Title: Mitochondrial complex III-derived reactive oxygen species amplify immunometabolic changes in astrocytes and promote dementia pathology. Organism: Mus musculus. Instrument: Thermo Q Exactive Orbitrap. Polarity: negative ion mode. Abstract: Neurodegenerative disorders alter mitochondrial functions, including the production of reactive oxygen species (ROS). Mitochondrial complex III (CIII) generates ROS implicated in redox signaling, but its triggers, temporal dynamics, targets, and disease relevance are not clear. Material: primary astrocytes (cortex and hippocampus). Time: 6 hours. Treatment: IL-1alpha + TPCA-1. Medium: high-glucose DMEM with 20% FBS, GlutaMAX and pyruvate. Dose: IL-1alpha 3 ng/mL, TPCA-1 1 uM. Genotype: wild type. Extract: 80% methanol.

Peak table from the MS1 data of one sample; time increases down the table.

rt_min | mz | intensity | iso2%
4.62 | 227.067 | 2.2e5 | -
4.62 | 287.088 | 1.1e5 | -
4.62 | 168.999 | 2.9e4 | -
4.65 | 263.044 | 3.3e5 | 32
4.69 | 162.023 | 2.8e4 | -
4.76 | 209.949 | 1.0e5 | -
4.76 | 105.019 | 6.6e4 | -
4.76 | 255.992 | 3.2e4 | -
4.82 | 158.082 | 2.8e5 | -
4.85 | 241.018 | 3.3e4 | -
4.87 | 464.301 | 4.5e4 | -
4.91 | 220.065 | 4.9e4 | -
4.94 | 128.018 | 4.6e4 | -
4.94 | 323.021 | 3.0e4 | -
4.96 | 131.071 | 1.0e5 | -
4.98 | 116.972 | 2.5e5 | -
5.03 | 118.969 | 8.6e4 | -
5.05 | 135.971 | 8.3e4 | -
5.07 | 209.949 | 7.4e4 | -
5.07 | 169.992 | 3.3e4 | -
5.09 | 242.013 | 3.0e4 | -
5.09 | 126.002 | 2.8e4 | -
5.16 | 149.028 | 4.9e4 | -
5.18 | 188.093 | 7.3e4 | -
5.18 | 162.839 | 3.3e4 | -
5.18 | 160.842 | 2.9e4 | -
5.20 | 122.033 | 4.1e4 | -
5.20 | 232.975 | 2.9e4 | -
5.23 | 190.054 | 4.0e5 | -
5.25 | 249.063 | 1.6e5 | -
5.29 | 263.028 | 8.1e4 | -
5.29 | 236.009 | 7.3e4 | -
5.29 | 200.033 | 5.2e4 | -
5.31 | 134.061 | 7.8e4 | -
5.34 | 260.054 | 7.9e4 | -
5.34 | 178.044 | 3.3e4 | -
5.45 | 188.035 | 1.0e5 | -
5.45 | 246.981 | 8.7e4 | -
5.45 | 280.091 | 2.8e4 | -
5.47 | 174.023 | 7.5e4 | -
5.52 | 106.041 | 3.3e5 | -
5.52 | 132.057 | 4.4e4 | -
5.52 | 118.041 | 3.6e4 | -
5.52 | 120.057 | 3.4e4 | -
5.52 | 136.051 | 3.0e4 | -
5.52 | 130.041 | 2.9e4 | -
5.54 | 153.981 | 5.8e4 | -
5.58 | 141.011 | 2.8e4 | -
5.60 | 234.080 | 2.3e5 | -
5.63 | 194.046 | 7.0e4 | -
5.67 | 122.025 | 3.3e5 | -
5.67 | 135.020 | 6.6e4 | -
5.69 | 186.113 | 3.0e4 | -
5.71 | 146.028 | 5.4e4 | -
5.76 | 202.051 | 3.4e5 | -
5.76 | 91.030 | 7.1e4 | -
5.76 | 113.049 | 3.3e4 | -
5.78 | 328.151 | 5.2e4 | -
5.78 | 122.036 | 2.8e4 | -
5.80 | 176.038 | 8.3e4 | -
5.80 | 195.114 | 6.7e4 | -
5.80 | 199.097 | 3.3e4 | -
5.82 | 181.009 | 2.2e5 | -
5.82 | 328.984 | 3.2e4 | -
5.85 | 345.015 | 3.0e4 | -
5.87 | 92.025 | 7.2e4 | -
5.87 | 203.002 | 3.0e4 | -
5.89 | 147.066 | 1.7e5 | -
5.91 | 208.065 | 6.6e4 | -
5.93 | 105.046 | 3.0e4 | -
5.93 | 262.955 | 2.8e4 | -
5.98 | 301.026 | 3.2e4 | -
6.00 | 120.020 | 3.3e4 | -
6.02 | 133.992 | 5.7e4 | -
6.02 | 465.032 | 2.8e4 | -
6.04 | 306.058 | 9.2e4 | -
6.04 | 325.065 | 2.7e4 | -
6.07 | 279.039 | 2.1e5 | 31
6.07 | 303.083 | 6.6e4 | -
6.07 | 141.011 | 3.3e4 | -
6.07 | 201.016 | 3.1e4 | -
6.09 | 258.984 | 7.0e4 | -
6.11 | 286.003 | 3.7e4 | -
6.11 | 201.016 | 3.5e4 | -
6.11 | 383.029 | 2.7e4 | -
6.13 | 122.025 | 3.7e5 | -
6.13 | 177.022 | 2.0e5 | -
6.13 | 195.087 | 8.4e4 | -
6.13 | 212.002 | 3.7e4 | -
6.15 | 263.012 | 5.0e4 | -
6.15 | 138.056 | 4.3e4 | -
6.17 | 165.077 | 3.5e5 | -
6.17 | 245.078 | 1.7e5 | -
6.17 | 144.103 | 6.7e4 | -
6.17 | 146.908 | 4.8e4 | -
6.17 | 463.008 | 3.3e4 | -
6.20 | 122.025 | 3.5e5 | -
6.20 | 161.082 | 2.7e5 | -
6.20 | 225.098 | 1.6e5 | -
6.20 | 281.054 | 7.6e4 | -
6.20 | 151.061 | 7.5e4 | -
6.20 | 305.099 | 6.1e4 | -
6.20 | 260.981 | 3.1e4 | -
6.20 | 308.073 | 2.8e4 | -
6.22 | 340.987 | 4.8e4 | -
6.22 | 515.174 | 3.7e4 | -
6.24 | 82.041 | 4.5e4 | -
6.28 | 514.672 | 8.6e4 | -
6.28 | 500.657 | 4.3e4 | -
6.33 | 217.034 | 1.9e5 | -
6.33 | 277.043 | 3.9e4 | -
6.33 | 201.035 | 2.9e4 | -
6.35 | 220.009 | 8.9e4 | -
6.35 | 192.990 | 8.2e4 | -
6.35 | 299.037 | 7.3e4 | -
6.35 | 366.033 | 5.4e4 | -
6.35 | 381.027 | 5.2e4 | -
6.35 | 157.014 | 3.8e4 | -
6.35 | 501.665 | 3.7e4 | -
6.35 | 367.028 | 3.7e4 | -
6.35 | 136.028 | 3.0e4 | -
6.35 | 448.036 | 2.9e4 | -
6.37 | 359.046 | 6.4e4 | -
6.37 | 217.022 | 4.1e4 | -
6.37 | 321.019 | 3.6e4 | -
6.37 | 141.012 | 3.2e4 | -
6.37 | 529.037 | 2.8e4 | -
6.39 | 237.992 | 3.0e4 | -
6.42 | 285.026 | 1.0e5 | -
6.42 | 142.025 | 2.8e4 | -
6.44 | 381.005 | 4.2e4 | -
6.44 | 507.042 | 4.0e4 | -
6.44 | 342.966 | 3.5e4 | -
6.46 | 365.031 | 2.8e5 | -
6.46 | 343.037 | 1.6e5 | -
6.46 | 447.034 | 1.1e5 | -
6.46 | 425.040 | 8.6e4 | -
6.46 | 242.013 | 5.4e4 | -
6.46 | 299.002 | 4.8e4 | -
6.46 | 531.004 | 3.2e4 | -
6.46 | 222.044 | 2.9e4 | -
6.48 | 143.991 | 1.1e5 | -
6.48 | 260.963 | 4.8e4 | -
6.48 | 201.035 | 3.3e4 | -
6.48 | 141.023 | 2.9e4 | -
6.50 | 204.065 | 2.4e5 | -
6.50 | 345.034 | 4.2e4 | -
6.53 | 226.083 | 3.9e4 | -
6.55 | 214.015 | 4.9e4 | -
6.57 | 357.061 | 1.5e5 | -
6.57 | 274.036 | 6.7e4 | -
6.57 | 220.065 | 4.6e4 | -
6.57 | 274.024 | 2.9e4 | -
6.59 | 122.025 | 4.1e5 | -
6.59 | 162.023 | 2.1e5 | -
6.59 | 234.976 | 9.3e4 | -
6.59 | 178.027 | 4.7e4 | -
6.61 | 277.011 | 5.1e4 | -
6.61 | 552.091 | 4.8e4 | -
6.61 | 192.024 | 4.4e4 | -
6.61 | 385.074 | 4.4e4 | -
6.61 | 530.097 | 3.2e4 | -
6.63 | 448.095 | 6.4e4 | -
6.63 | 344.038 | 5.3e4 | -
6.63 | 211.061 | 4.8e4 | -
6.63 | 138.970 | 2.9e4 | -
6.65 | 388.086 | 3.4e5 | -
6.65 | 158.046 | 2.9e5 | 6
6.65 | 470.089 | 1.2e5 | -
6.65 | 188.092 | 5.6e4 | -
6.67 | 328.077 | 9.5e4 | -
6.67 | 262.048 | 7.3e4 | -
6.67 | 255.029 | 7.0e4 | -
6.67 | 261.038 | 6.9e4 | -
6.67 | 193.033 | 4.4e4 | -
6.67 | 134.036 | 4.2e4 | -
6.67 | 173.045 | 3.1e4 | -
6.69 | 411.141 | 2.6e5 | 15
6.69 | 249.049 | 2.5e5 | -
6.69 | 165.069 | 1.8e5 | -
6.69 | 186.041 | 1.6e5 | -
6.69 | 156.912 | 1.5e5 | -
6.69 | 105.019 | 9.5e4 | -
6.69 | 232.975 | 8.5e4 | -
6.69 | 282.038 | 7.4e4 | -
6.69 | 227.997 | 7.1e4 | -
6.69 | 231.978 | 5.8e4 | -
6.69 | 236.971 | 4.7e4 | -
6.69 | 309.057 | 4.1e4 | -
6.69 | 180.052 | 3.7e4 | -
6.69 | 145.098 | 3.4e4 | -
6.69 | 340.033 | 3.1e4 | -
6.69 | 264.012 | 3.1e4 | -
6.71 | 222.030 | 2.0e5 | -
6.71 | 107.050 | 1.8e5 | -
6.71 | 493.144 | 1.1e5 | -
6.71 | 260.059 | 6.2e4 | -
6.71 | 575.147 | 5.3e4 | -
6.71 | 553.152 | 4.9e4 | -
6.71 | 390.083 | 4.5e4 | -
6.71 | 201.018 | 3.5e4 | -
6.73 | 351.132 | 2.2e5 | -
6.73 | 286.067 | 6.1e4 | -
6.73 | 72.009 | 4.3e4 | -
6.73 | 433.135 | 3.8e4 | -
6.73 | 410.080 | 3.6e4 | -
6.73 | 142.025 | 3.1e4 | -
6.73 | 657.149 | 3.1e4 | -
6.75 | 389.088 | 8.3e4 | -
6.75 | 164.016 | 7.9e4 | -
6.75 | 248.054 | 7.1e4 | -
6.75 | 364.042 | 4.8e4 | -
6.75 | 449.096 | 3.3e4 | -
6.75 | 135.066 | 3.3e4 | -
6.75 | 136.991 | 2.8e4 | -
6.77 | 116.035 | 2.0e5 | -
6.77 | 334.078 | 6.9e4 | -
6.77 | 224.027 | 5.9e4 | -
6.77 | 404.060 | 3.4e4 | -
6.77 | 416.081 | 2.8e4 | -
6.77 | 635.154 | 2.7e4 | -
6.79 | 194.906 | 8.5e4 | -
6.79 | 222.077 | 7.8e4 | -
6.79 | 379.142 | 4.9e4 | -
6.79 | 274.069 | 3.9e4 | -
6.79 | 187.061 | 2.9e4 | -
6.81 | 122.025 | 4.1e5 | -
6.81 | 267.090 | 1.4e5 | -
6.81 | 217.108 | 6.5e4 | -
6.83 | 87.006 | 7.9e4 | -
6.83 | 130.014 | 2.7e4 | -
6.85 | 229.020 | 3.3e5 | 13
6.85 | 127.001 | 1.6e5 | -
6.85 | 317.148 | 8.4e4 | -
6.85 | 377.156 | 5.9e4 | -
6.85 | 110.036 | 3.6e4 | -
6.85 | 257.015 | 3.4e4 | -
6.85 | 181.017 | 3.1e4 | -
6.87 | 169.011 | 2.9e5 | -
6.87 | 311.023 | 7.7e4 | -
6.87 | 197.007 | 6.6e4 | -
6.90 | 92.975 | 2.0e5 | -
6.90 | 130.074 | 5.7e4 | -
6.90 | 168.999 | 5.0e4 | -
6.92 | 130.051 | 1.2e5 | -
6.92 | 130.047 | 8.3e4 | -
6.92 | 158.118 | 6.6e4 | -
6.92 | 190.994 | 3.5e4 | -
6.92 | 459.159 | 3.2e4 | -
6.92 | 87.030 | 3.0e4 | -
6.94 | 160.061 | 1.5e5 | -
6.94 | 130.127 | 1.4e5 | -
6.94 | 87.011 | 1.2e5 | -
6.94 | 208.934 | 8.6e4 | -
6.94 | 240.085 | 6.2e4 | -
6.94 | 344.132 | 4.5e4 | -
6.94 | 171.041 | 3.8e4 | -
6.94 | 152.046 | 3.7e4 | -
6.94 | 181.061 | 3.5e4 | -
6.94 | 140.046 | 3.3e4 | -
6.94 | 127.999 | 3.3e4 | -
6.94 | 145.014 | 3.1e4 | -
6.94 | 210.931 | 2.9e4 | -
6.96 | 170.079 | 1.7e5 | -
6.96 | 189.034 | 1.2e5 | -
6.96 | 485.183 | 4.3e4 | -
6.96 | 202.108 | 4.0e4 | -
6.96 | 252.082 | 3.6e4 | -
6.96 | 87.013 | 3.0e4 | -
6.98 | 131.084 | 3.6e5 | -
6.98 | 188.046 | 2.4e5 | -
6.98 | 283.163 | 1.9e5 | -
6.98 | 343.172 | 1.7e5 | 17
6.98 | 137.987 | 1.0e5 | -
6.98 | 226.075 | 8.6e4 | -
6.98 | 110.976 | 7.7e4 | -
6.98 | 228.064 | 6.6e4 | -
6.98 | 425.175 | 5.7e4 | -
6.98 | 287.054 | 4.4e4 | -
6.98 | 345.097 | 3.0e4 | -
6.98 | 195.033 | 2.9e4 | -
7.00 | 214.015 | 1.1e5 | -
7.00 | 202.072 | 5.3e4 | -
7.00 | 356.027 | 5.1e4 | -
7.00 | 153.994 | 3.7e4 | -
7.02 | 156.912 | 2.5e5 | -
7.02 | 158.910 | 1.3e5 | -
7.02 | 112.922 | 6.6e4 | -
7.02 | 151.007 | 3.9e4 | -
7.02 | 160.907 | 3.4e4 | -
7.02 | 163.051 | 3.1e4 | -
7.04 | 234.975 | 1.5e5 | -
7.04 | 356.098 | 5.7e4 | -
7.04 | 132.868 | 4.1e4 | -
7.04 | 78.959 | 3.9e4 | -
7.04 | 173.104 | 3.6e4 | -
7.04 | 215.032 | 3.5e4 | -
7.06 | 131.093 | 1.3e5 | -
7.06 | 274.024 | 9.7e4 | -
7.06 | 225.098 | 6.5e4 | -
7.06 | 133.041 | 4.2e4 | -
7.06 | 285.089 | 3.6e4 | -
7.08 | 201.053 | 6.1e4 | -
7.08 | 128.072 | 5.8e4 | -
7.10 | 207.077 | 5.9e4 | -
7.10 | 246.981 | 5.9e4 | -
7.10 | 138.030 | 5.4e4 | -
7.10 | 244.099 | 5.1e4 | -
7.10 | 247.166 | 2.9e4 | -
7.12 | 176.093 | 3.0e5 | -
7.12 | 117.056 | 2.8e5 | -
7.12 | 322.077 | 1.9e5 | -
7.12 | 133.050 | 1.3e5 | -
7.12 | 382.096 | 1.2e5 | -
7.12 | 445.199 | 3.3e4 | -
7.14 | 300.106 | 3.9e5 | -
7.14 | 437.213 | 3.5e5 | -
7.14 | 300.093 | 1.5e5 | -
7.14 | 382.109 | 8.9e4 | -
7.14 | 316.080 | 5.7e4 | -
7.14 | 303.081 | 5.4e4 | -
7.14 | 276.062 | 5.4e4 | -
7.14 | 360.115 | 4.8e4 | -
7.14 | 459.196 | 2.9e4 | -
7.16 | 146.082 | 8.5e4 | -
7.16 | 190.051 | 5.1e4 | -
7.16 | 464.098 | 3.1e4 | -
7.18 | 219.101 | 5.8e4 | -
7.18 | 168.041 | 3.7e4 | -
7.20 | 267.073 | 3.4e5 | -
7.20 | 141.023 | 3.0e4 | -
7.20 | 249.055 | 2.9e4 | -
7.22 | 321.080 | 4.1e4 | -
7.22 | 349.076 | 4.1e4 | -
7.22 | 357.101 | 2.9e4 | -
7.24 | 214.070 | 2.7e4 | -
7.26 | 101.024 | 3.9e5 | -
7.26 | 356.098 | 6.6e4 | -
7.26 | 294.093 | 6.5e4 | -
7.26 | 310.054 | 4.4e4 | -
7.26 | 649.189 | 3.8e4 | -
7.28 | 130.097 | 7.6e4 | -
7.28 | 567.186 | 5.3e4 | -
7.28 | 188.056 | 3.0e4 | -
7.30 | 343.172 | 1.7e5 | 16
7.30 | 215.064 | 1.2e5 | -
7.30 | 518.107 | 8.3e4 | -
7.30 | 218.054 | 6.0e4 | -
7.30 | 228.064 | 5.7e4 | -
7.30 | 425.175 | 5.5e4 | -
7.30 | 485.183 | 5.3e4 | -
7.30 | 167.931 | 4.2e4 | -
7.30 | 252.083 | 3.3e4 | -
7.30 | 452.078 | 3.1e4 | -
7.30 | 174.077 | 2.9e4 | -
7.32 | 188.046 | 2.0e5 | -
7.32 | 283.163 | 1.8e5 | -
7.32 | 130.048 | 1.3e5 | -
7.32 | 138.987 | 5.6e4 | -
7.32 | 263.012 | 5.4e4 | -
7.32 | 201.015 | 3.8e4 | -
7.32 | 507.177 | 3.7e4 | -
7.32 | 370.075 | 3.6e4 | -
7.32 | 180.041 | 3.2e4 | -
7.32 | 133.095 | 3.0e4 | -
7.32 | 131.095 | 3.0e4 | -
7.32 | 250.052 | 2.9e4 | -
7.34 | 436.104 | 1.6e5 | 14
7.34 | 414.110 | 1.2e5 | 30
7.34 | 330.057 | 4.5e4 | -
7.34 | 175.061 | 4.0e4 | -
7.34 | 278.063 | 3.7e4 | -
7.36 | 101.024 | 4.0e5 | -
7.36 | 82.954 | 8.9e4 | -
7.36 | 190.043 | 6.9e4 | -
7.36 | 227.092 | 6.6e4 | -
7.36 | 167.046 | 4.6e4 | -
7.36 | 127.999 | 2.7e4 | -
7.38 | 148.007 | 9.0e4 | -
7.38 | 130.098 | 4.8e4 | -
7.40 | 305.023 | 8.1e4 | -
7.40 | 130.127 | 8.1e4 | -
7.40 | 142.026 | 3.8e4 | -
7.40 | 84.951 | 3.1e4 | -
7.42 | 496.113 | 8.4e4 | 24
7.42 | 201.015 | 4.2e4 | -
7.42 | 118.023 | 2.8e4 | -
7.46 | 169.062 | 1.1e5 | -
7.46 | 201.035 | 4.3e4 | -
7.46 | 578.116 | 4.1e4 | -
7.49 | 190.072 | 1.7e5 | -
7.49 | 225.024 | 6.1e4 | -
7.49 | 147.047 | 4.2e4 | -
7.49 | 260.975 | 3.8e4 | -
7.51 | 365.031 | 2.7e5 | -
7.51 | 176.981 | 1.8e5 | -
7.51 | 112.040 | 1.6e5 | -
7.51 | 285.026 | 1.2e5 | -
7.51 | 143.021 | 5.0e4 | -
7.51 | 201.016 | 4.6e4 | -
